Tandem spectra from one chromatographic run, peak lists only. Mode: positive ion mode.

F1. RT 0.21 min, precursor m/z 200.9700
mz = [84.9598, 102.9703, 116.9883, 134.9989, 144.9833, 153.0095, 162.9939, 163.9948, 172.9781, 190.9887, 191.9896, 200.9729]
intensity = [334, 51, 51, 232, 33, 101, 255, 22, 133, 999, 99, 209]

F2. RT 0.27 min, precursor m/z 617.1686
mz = [66.0792, 85.0286, 98.9756, 127.0392, 143.0008, 158.9967, 173.0122, 185.0124, 194.9977, 201.0067, 203.0229, 219.0184, 279.0431, 291.0405, 293.0541, 309.0484, 311.0648, 340.0349, 365.0819, 367.3059, 504.4257, 617.1681]
intensity = [22, 40, 54, 27, 24, 128, 104, 126, 39, 105, 57, 31, 28, 57, 553, 47, 507, 28, 41, 31, 27, 999]

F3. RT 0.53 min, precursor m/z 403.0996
mz = [70.0655, 72.0810, 79.0002, 84.0809, 86.0968, 97.0285, 129.1026, 215.1392, 231.1364, 403.1004]
intensity = [108, 123, 54, 138, 147, 71, 68, 62, 64, 999]

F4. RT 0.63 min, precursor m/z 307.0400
mz = [86.0968, 102.0554, 107.9317, 169.0653, 170.0733, 186.0585, 205.0409, 206.0545, 207.0384, 208.0422, 213.7483, 242.0346, 307.0411]
intensity = [33, 37, 28, 27, 46, 34, 115, 121, 999, 316, 25, 35, 110]

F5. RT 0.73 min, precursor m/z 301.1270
mz = [70.0656, 84.0811, 86.0967, 111.8880, 125.9650, 153.0782, 166.1227, 169.9360, 185.1656, 187.1084, 289.7936, 301.1239]
intensity = [74, 84, 129, 52, 57, 129, 65, 76, 67, 111, 69, 999]

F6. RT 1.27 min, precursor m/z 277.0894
mz = [56.0578, 180.8889, 197.8914, 199.1965, 215.9026, 253.8818, 277.0897]
intensity = [35, 47, 174, 41, 59, 198, 999]

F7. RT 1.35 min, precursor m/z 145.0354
mz = [56.9654, 72.0812, 78.9975, 84.9599, 85.0290, 85.9635, 97.0075, 102.9704, 104.0085, 121.9663, 122.0194, 126.9562, 128.0193]
intensity = [20, 102, 21, 632, 21, 33, 34, 125, 29, 153, 999, 33, 23]

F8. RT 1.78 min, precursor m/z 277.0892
mz = [156.9948, 188.0710, 197.8916, 215.9020, 235.8758, 253.8809, 277.0896]
intensity = [65, 98, 109, 105, 55, 262, 999]

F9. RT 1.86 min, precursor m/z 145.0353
mz = [84.9599, 97.0077, 102.9704, 104.0087, 120.9811, 121.9662, 122.0193]
intensity = [999, 39, 180, 22, 58, 109, 666]

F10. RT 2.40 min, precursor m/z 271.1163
mz = [84.9603, 174.9010, 192.9113, 220.9062, 222.0445, 225.1849, 248.0241, 248.9012, 266.0354, 271.1167]
intensity = [60, 83, 93, 50, 77, 41, 330, 77, 214, 999]

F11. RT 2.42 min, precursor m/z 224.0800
mz = [67.0546, 125.0153, 126.0189, 151.0317, 153.0705, 154.0785, 163.0309, 165.0107, 179.0623, 189.0468, 206.0735, 207.0573, 208.0608, 224.0839]
intensity = [88, 913, 23, 27, 25, 30, 95, 31, 634, 112, 125, 999, 59, 207]

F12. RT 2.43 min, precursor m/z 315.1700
mz = [55.0548, 59.0497, 83.0493, 84.0808, 86.0967, 101.0597, 108.9327, 109.0761, 123.0442, 215.1183, 315.1687]
intensity = [321, 55, 224, 60, 202, 514, 53, 75, 107, 896, 999]

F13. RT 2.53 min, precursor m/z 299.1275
mz = [70.0655, 76.0994, 81.0699, 84.0811, 86.0963, 110.0714, 123.0441, 124.0464, 133.0651, 137.0598, 149.0599, 151.0755, 161.0594, 163.0750, 175.0751, 189.0918, 203.0236, 221.0353, 282.1232, 299.1261]
intensity = [74, 43, 54, 68, 54, 46, 999, 54, 44, 77, 297, 57, 65, 160, 472, 81, 178, 63, 82, 999]

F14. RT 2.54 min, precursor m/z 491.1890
mz = [50.9761, 59.9857, 70.0653, 84.0808, 86.0963, 116.1375, 218.9952, 236.0606, 245.0094, 258.7214, 360.2714, 491.1917]
intensity = [54, 61, 53, 67, 75, 63, 103, 65, 137, 60, 70, 999]

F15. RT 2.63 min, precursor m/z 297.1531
mz = [69.0701, 83.0219, 84.9600, 91.0544, 93.0699, 96.9444, 107.0854, 110.9562, 145.1020, 194.1154, 195.1175, 204.9332, 214.9195, 230.0116, 232.9281, 237.1213, 238.1241, 250.9382, 253.1966, 279.2104, 297.1534]
intensity = [34, 59, 26, 33, 28, 25, 31, 30, 39, 681, 34, 49, 44, 29, 277, 840, 33, 138, 36, 43, 999]

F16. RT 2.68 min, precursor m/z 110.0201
mz = [55.0548, 67.0547, 72.9374, 77.9991, 81.0701, 87.0042, 88.0043, 90.9478, 96.0094]
intensity = [35, 168, 29, 92, 44, 999, 47, 29, 111]

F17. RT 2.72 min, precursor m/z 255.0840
mz = [84.9601, 90.0494, 213.0437, 214.0488, 231.0543, 232.0576, 232.9290, 249.0643, 250.9381, 255.0841]
intensity = [46, 49, 484, 54, 754, 178, 188, 310, 65, 999]

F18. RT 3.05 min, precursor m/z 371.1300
mz = [57.0074, 79.0427, 86.0969, 148.0760, 166.0865, 291.1710]
intensity = [25, 30, 37, 135, 999, 120]

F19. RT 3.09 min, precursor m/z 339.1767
mz = [83.0857, 126.0912, 199.2071, 208.0608, 212.1277, 226.0714, 289.1536, 339.1768]
intensity = [265, 558, 68, 629, 92, 103, 84, 999]

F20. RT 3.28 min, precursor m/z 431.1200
mz = [86.0966, 224.0661, 225.0691, 349.1505, 389.2320, 390.2368]
intensity = [90, 999, 59, 230, 131, 27]

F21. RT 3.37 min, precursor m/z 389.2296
mz = [69.0878, 81.0705, 93.0710, 93.8713, 114.0341, 153.1917, 195.8005, 252.9228, 277.3333, 353.2472, 371.1817, 371.2218, 389.2330]
intensity = [25, 35, 35, 29, 32, 30, 30, 36, 32, 48, 67, 142, 999]

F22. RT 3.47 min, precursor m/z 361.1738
mz = [87.1087, 95.0857, 148.0729, 204.0637, 234.1100, 270.7757, 297.1490, 315.1908, 361.1695]
intensity = [29, 32, 47, 425, 53, 35, 140, 33, 999]

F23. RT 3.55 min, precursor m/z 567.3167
mz = [166.0868, 180.1026, 187.2141, 281.0348, 304.8327, 345.1812, 346.1842, 442.2335, 470.2644, 567.3167]
intensity = [121, 241, 51, 56, 50, 999, 73, 384, 127, 474]

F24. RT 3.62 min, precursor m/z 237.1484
mz = [79.0548, 81.0703, 93.0699, 95.0858, 107.0859, 109.0646, 109.1018, 121.1014, 131.0862, 135.0805, 159.1170, 161.0476, 167.0713, 173.1338, 177.1273, 181.0860, 191.1431, 196.0920, 205.0987, 214.1037, 219.1392, 237.1467]
intensity = [28, 45, 46, 65, 38, 44, 37, 67, 39, 518, 67, 102, 39, 48, 190, 999, 66, 31, 193, 32, 59, 556]

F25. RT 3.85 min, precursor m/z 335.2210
mz = [91.0543, 93.0699, 95.0856, 107.0854, 109.1012, 121.1011, 131.0858, 133.1008, 135.1174, 137.0964, 147.1166, 149.1326, 159.1172, 181.1217, 211.1483, 253.1945, 254.2032, 271.2054, 289.1845, 289.2162, 299.1996, 317.2112]
intensity = [236, 355, 335, 311, 134, 163, 107, 291, 521, 314, 310, 348, 268, 115, 155, 380, 106, 999, 111, 636, 160, 151]

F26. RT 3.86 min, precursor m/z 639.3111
mz = [69.9591, 103.9633, 122.8543, 212.0659, 224.0658, 345.1552, 346.1609, 389.1451, 390.1461, 470.2373, 471.2440, 514.2274, 515.2330, 628.9219, 639.3169]
intensity = [20, 22, 20, 602, 844, 999, 85, 511, 21, 167, 24, 379, 39, 22, 41]

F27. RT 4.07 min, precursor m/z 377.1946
mz = [56.0070, 81.0698, 95.0856, 105.0701, 133.1014, 145.1025, 221.1317, 223.1500, 253.1951, 276.7552, 352.1120]
intensity = [507, 563, 999, 596, 585, 697, 616, 750, 721, 629, 653]

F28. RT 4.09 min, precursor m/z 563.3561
mz = [100.0757, 241.8436, 254.0525, 498.8846, 563.3514]
intensity = [248, 60, 56, 63, 999]

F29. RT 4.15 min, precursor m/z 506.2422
mz = [84.9601, 107.0857, 121.1016, 131.0858, 202.0853, 348.2173, 401.1998, 419.2113, 437.2218, 447.2103, 465.2163, 466.2237, 483.2267, 484.2310, 487.2996, 506.2382]
intensity = [35, 26, 30, 23, 21, 99, 89, 83, 129, 30, 487, 26, 999, 101, 21, 23]

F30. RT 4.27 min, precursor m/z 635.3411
mz = [140.0685, 148.0735, 202.0840, 204.0634, 206.0789, 327.1679, 331.1629, 332.1670]
intensity = [21, 161, 369, 143, 205, 116, 999, 62]

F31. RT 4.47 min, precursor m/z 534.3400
mz = [326.2121, 344.2225, 362.2331, 363.2379, 412.2825, 429.2325, 447.2450, 465.2536]
intensity = [27, 233, 999, 86, 26, 23, 100, 119]

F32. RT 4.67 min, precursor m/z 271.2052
mz = [81.0700, 93.0701, 95.0857, 107.0855, 109.1012, 121.1012, 131.0858, 133.1016, 143.0855, 145.1015, 147.1166, 157.1014, 159.1170, 171.1168, 173.1329, 177.1267, 183.1170, 185.1331, 197.1326, 213.1645, 243.2116, 253.1951]
intensity = [94, 103, 409, 228, 272, 103, 348, 91, 85, 318, 460, 284, 309, 295, 94, 122, 120, 104, 239, 235, 123, 999]

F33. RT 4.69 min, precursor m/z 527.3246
mz = [61.0261, 75.0266, 121.1019, 130.1348, 143.0292, 150.0918, 158.9956, 252.8528, 328.2022, 342.2177, 343.2230, 370.2136, 384.2281, 388.2239, 402.2387, 463.2376, 467.3018, 527.3311]
intensity = [31, 190, 30, 37, 32, 62, 36, 38, 133, 999, 65, 72, 280, 66, 182, 77, 40, 741]

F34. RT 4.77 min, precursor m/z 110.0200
mz = [67.0547, 77.9990, 81.0704, 87.0042, 88.0046, 90.9479, 96.0094]
intensity = [135, 107, 50, 999, 49, 31, 124]

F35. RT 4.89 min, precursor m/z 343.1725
mz = [81.0701, 95.0856, 107.0857, 109.1014, 129.0703, 135.1178, 147.1173, 177.0732, 240.2324, 241.2361, 249.1634, 250.1716, 297.1661, 343.1734]
intensity = [35, 40, 45, 21, 35, 28, 49, 101, 999, 46, 64, 37, 140, 146]

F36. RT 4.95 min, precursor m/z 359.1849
mz = [81.0701, 95.0856, 107.0856, 109.1014, 143.0484, 149.1329, 161.1325, 162.1359, 171.1045, 217.0521, 341.1717, 341.2095, 359.1821]
intensity = [76, 95, 61, 92, 63, 84, 90, 82, 54, 57, 104, 70, 999]

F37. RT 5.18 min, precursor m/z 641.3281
mz = [212.0661, 224.0661, 225.0702, 315.1678, 337.1499, 338.1525, 349.1504]
intensity = [351, 999, 34, 220, 708, 59, 130]

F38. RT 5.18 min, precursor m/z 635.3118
mz = [77.9020, 140.0682, 164.0456, 180.1015, 218.0568, 224.0597, 242.0701, 276.2407, 331.1332, 343.1417, 349.1437, 350.1465, 361.1409, 367.1548, 385.1402, 393.8893, 444.3129, 456.2174, 462.3213, 463.3238, 510.2281]
intensity = [21, 92, 28, 39, 25, 245, 60, 26, 191, 113, 999, 50, 38, 234, 32, 30, 33, 52, 111, 36, 102]

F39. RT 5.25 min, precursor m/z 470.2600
mz = [180.1018, 429.2308, 430.2353, 447.2422, 448.2450]
intensity = [156, 297, 34, 999, 121]

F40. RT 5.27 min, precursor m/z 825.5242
mz = [413.2661, 435.2484, 436.2509]
intensity = [175, 999, 104]

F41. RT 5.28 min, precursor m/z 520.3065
mz = [50.9971, 55.0239, 189.9904, 501.3548, 520.3060]
intensity = [17, 18, 28, 35, 999]

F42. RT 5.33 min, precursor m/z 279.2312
mz = [55.0547, 67.0546, 69.0702, 71.0497, 79.0546, 81.0701, 83.0857, 85.0652, 93.0700, 95.0857, 107.0856, 109.1014, 121.1012, 123.1171, 135.1171, 147.1171, 159.1175, 161.1326, 206.1144, 224.1247, 243.2098, 261.2212]
intensity = [164, 586, 250, 123, 155, 950, 149, 143, 280, 999, 200, 492, 435, 340, 259, 160, 84, 168, 474, 277, 157, 522]

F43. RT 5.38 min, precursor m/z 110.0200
mz = [67.0546, 77.9990, 81.0701, 87.0042, 88.0043, 96.0092, 97.0097]
intensity = [184, 98, 50, 999, 47, 82, 36]

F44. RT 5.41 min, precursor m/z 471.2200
mz = [80.9481, 413.2662, 429.2343, 430.2341, 435.2484, 436.2504, 447.2427, 448.2480, 465.2524, 466.2588]
intensity = [599, 106, 43, 22, 999, 118, 117, 77, 84, 23]

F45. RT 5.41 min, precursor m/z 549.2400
mz = [57.0273, 413.2662, 414.2697, 435.2479]
intensity = [36, 999, 176, 932]

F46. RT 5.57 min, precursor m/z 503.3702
mz = [83.0129, 90.8758, 187.1127, 209.1195, 239.0644, 258.9236, 284.1197, 435.2458, 461.4821, 503.3720]
intensity = [26, 27, 42, 30, 24, 29, 30, 215, 29, 999]

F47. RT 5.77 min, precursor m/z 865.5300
mz = [54.0386, 72.8753, 80.9481, 82.9452, 106.8661, 132.8382, 192.8430, 240.8151, 294.1468, 343.0504, 437.2629, 473.2415, 474.2428, 664.6041]
intensity = [22, 21, 999, 174, 22, 22, 24, 28, 26, 30, 135, 428, 52, 25]

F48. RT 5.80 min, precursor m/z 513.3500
mz = [74.9072, 146.1060, 187.7736, 282.8874, 329.2464, 345.2408, 361.2339, 418.7655, 495.3455, 513.3566]
intensity = [24, 26, 29, 29, 29, 58, 106, 32, 26, 999]

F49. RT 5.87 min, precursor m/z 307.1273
mz = [90.9769, 159.0397, 307.1281]
intensity = [27, 757, 999]

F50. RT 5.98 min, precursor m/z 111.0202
mz = [55.0547, 56.9653, 70.9422, 77.9991, 79.0180, 87.0042, 88.0044, 89.0021, 89.1187, 90.9476, 96.0095, 97.0096]
intensity = [36, 89, 36, 118, 40, 999, 646, 96, 20, 33, 124, 249]

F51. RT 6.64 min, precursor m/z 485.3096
mz = [65.9146, 212.1474, 249.7343, 329.9385, 350.9177, 485.3055]
intensity = [26, 30, 29, 30, 33, 999]

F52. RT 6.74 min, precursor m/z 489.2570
mz = [82.9450, 90.9768, 91.9148, 104.0423, 268.7450, 324.0279, 352.9042, 358.8002, 421.2694, 422.2723, 489.2582]
intensity = [33, 212, 37, 29, 35, 32, 36, 43, 999, 70, 144]

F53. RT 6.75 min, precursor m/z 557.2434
mz = [89.0602, 90.9766, 294.2138, 421.2690, 463.8152, 469.2371, 489.2561, 513.6188]
intensity = [63, 396, 46, 999, 50, 59, 190, 64]

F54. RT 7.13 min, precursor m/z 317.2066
mz = [62.9821, 123.1507, 289.7261, 317.2079]
intensity = [495, 79, 81, 999]

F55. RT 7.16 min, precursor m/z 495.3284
mz = [115.0366, 127.9956, 157.0471, 191.8289, 343.2232, 495.3319]
intensity = [102, 45, 187, 52, 80, 999]

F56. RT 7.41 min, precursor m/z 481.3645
mz = [191.1038, 313.2483, 329.2467, 381.2757]
intensity = [749, 232, 999, 568]

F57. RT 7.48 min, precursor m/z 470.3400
mz = [62.0621, 112.9852, 321.2774, 470.3338]
intensity = [38, 45, 404, 999]

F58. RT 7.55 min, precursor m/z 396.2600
mz = [62.8930, 75.8864, 99.0946, 219.0904, 247.2034, 368.4558, 396.2632]
intensity = [44, 50, 50, 66, 558, 67, 999]

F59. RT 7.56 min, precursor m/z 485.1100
mz = [64.9780, 65.9067, 119.8561, 183.8884, 187.0364, 321.2762, 472.0832, 485.1123]
intensity = [67, 49, 53, 51, 298, 341, 57, 999]

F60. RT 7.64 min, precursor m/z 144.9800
mz = [62.9295, 103.9556, 121.9662, 144.9822]
intensity = [195, 123, 999, 46]

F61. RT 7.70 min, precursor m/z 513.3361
mz = [56.0066, 57.9564, 80.8765, 104.8967, 104.9964, 132.9079, 142.0268, 179.1045, 180.9850, 213.8516, 354.2888, 361.2169, 384.8426, 391.0558, 513.3375]
intensity = [36, 39, 46, 52, 46, 46, 110, 99, 50, 55, 55, 106, 61, 60, 999]

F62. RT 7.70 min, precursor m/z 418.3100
mz = [64.9781, 81.0706, 98.9178, 164.0841, 165.0911, 166.0959, 193.0745, 201.1275, 205.1234, 248.2557, 371.2977, 418.3099]
intensity = [69, 52, 66, 250, 999, 112, 62, 60, 83, 60, 66, 305]

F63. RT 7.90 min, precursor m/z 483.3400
mz = [52.0332, 331.2618, 383.2920, 384.2953, 465.3333, 483.3456]
intensity = [25, 44, 664, 58, 56, 999]

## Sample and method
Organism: Rattus norvegicus
Instrument: Q Exactive
Preparation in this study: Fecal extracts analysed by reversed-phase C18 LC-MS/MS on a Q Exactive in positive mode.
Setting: normal light-dark cycle
Treatment: prebiotic diet
Material: feces
Title: ONR Primary - Rat - fecal
Keywords: ONR, Stool, metabolomics, sleep, GNPS
